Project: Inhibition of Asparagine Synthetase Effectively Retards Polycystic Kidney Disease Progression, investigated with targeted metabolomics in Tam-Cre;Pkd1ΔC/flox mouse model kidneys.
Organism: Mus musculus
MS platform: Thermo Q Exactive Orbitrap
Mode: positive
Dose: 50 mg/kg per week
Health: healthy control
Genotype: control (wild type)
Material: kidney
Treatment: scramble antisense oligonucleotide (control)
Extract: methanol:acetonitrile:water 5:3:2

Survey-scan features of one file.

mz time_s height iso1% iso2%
100.014 269 2.0e5 - -
118.528 270 1.1e6 - -
68.993 270 5.4e5 - -
118.528 271 1.1e6 - -
90.507 271 4.7e5 - -
104.107 271 7.8e4 - -
115.964 271 3.3e5 - -
156.991 271 2.4e5 - -
119.029 271 1.1e5 - -
113.029 271 7.8e4 - -
90.526 272 1.1e6 - -
184.986 272 6.8e5 - -
101.012 272 8.0e4 - -
117.028 272 6.9e4 - -
97.515 273 1.5e6 - -
118.528 273 9.5e5 - -
68.993 273 5.6e5 - -
115.964 273 3.0e5 - -
119.029 273 1.2e5 - -
112.520 273 1.1e5 - -
143.959 273 1.1e5 - -
159.969 274 1.9e6 - -
87.004 274 8.2e5 - -
184.986 274 6.9e5 - -
113.029 275 9.2e4 - -
89.506 275 2.2e5 - -
119.029 276 1.0e5 - -
112.018 277 8.1e5 - -
115.964 277 2.8e5 - -
90.507 277 4.6e5 - -
100.014 278 1.7e5 - -
68.993 278 4.9e5 - -
115.964 278 2.6e5 - -
143.959 279 1.2e5 - -
97.515 279 1.4e6 - -
87.004 279 1.0e6 - -
90.526 280 1.0e6 - -
112.018 280 7.2e5 - -
112.520 280 7.1e4 - -
159.969 281 1.9e6 - -
